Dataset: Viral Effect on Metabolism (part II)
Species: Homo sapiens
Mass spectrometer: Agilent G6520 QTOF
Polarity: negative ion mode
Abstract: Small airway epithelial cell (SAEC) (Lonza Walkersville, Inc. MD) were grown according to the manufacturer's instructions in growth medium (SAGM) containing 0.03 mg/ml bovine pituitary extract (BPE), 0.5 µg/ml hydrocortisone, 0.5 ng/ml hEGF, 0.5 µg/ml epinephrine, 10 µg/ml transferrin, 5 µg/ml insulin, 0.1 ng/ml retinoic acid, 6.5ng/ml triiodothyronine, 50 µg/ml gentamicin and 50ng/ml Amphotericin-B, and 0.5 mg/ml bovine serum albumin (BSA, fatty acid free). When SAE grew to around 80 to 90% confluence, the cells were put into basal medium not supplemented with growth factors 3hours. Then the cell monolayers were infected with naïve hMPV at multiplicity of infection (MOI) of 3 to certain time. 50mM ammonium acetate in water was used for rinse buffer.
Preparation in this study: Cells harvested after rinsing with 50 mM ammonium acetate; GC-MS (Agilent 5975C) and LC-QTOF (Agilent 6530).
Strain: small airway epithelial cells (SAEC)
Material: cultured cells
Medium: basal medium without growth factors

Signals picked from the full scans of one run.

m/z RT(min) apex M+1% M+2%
99.007 10.78 2.3e3 - -
367.114 10.78 2.1e3 - -
525.112 10.78 1.8e3 - -
343.126 10.78 1.7e3 - -
731.403 10.78 1.4e3 - -
489.288 10.78 1.3e3 - -
412.996 10.78 1.2e3 - -
580.349 10.79 3.6e3 - -
263.011 10.79 3.4e3 - -
273.042 10.79 2.2e3 - -
418.085 10.79 1.7e3 - -
582.360 10.79 1.7e3 - -
229.082 10.79 1.7e3 - -
565.315 10.79 1.5e3 - -
537.311 10.79 1.5e3 - -
255.105 10.79 1.5e3 - -
371.075 10.79 1.4e3 - -
444.972 10.79 1.3e3 - -
277.028 10.79 1.3e3 - -
479.009 10.79 1.3e3 - -
502.984 10.81 2.6e3 - -
568.954 10.81 2.5e3 - -
439.031 10.81 2.2e3 - -
342.104 10.81 2.0e3 - -
295.973 10.81 1.9e3 - -
606.360 10.81 1.9e3 - -
392.937 10.81 1.8e3 - -
329.058 10.81 1.7e3 - -
497.070 10.81 1.6e3 - -
427.011 10.81 1.5e3 - -
247.984 10.81 1.5e3 - -
521.032 10.81 1.4e3 - -
414.990 10.81 1.3e3 - -
563.321 10.83 3.5e3 - -
274.053 10.83 2.2e3 - -
354.121 10.83 1.9e3 - -
608.949 10.83 1.7e3 - -
480.971 10.83 1.5e3 - -
292.052 10.83 1.3e3 - -
156.987 10.83 1.3e3 - -
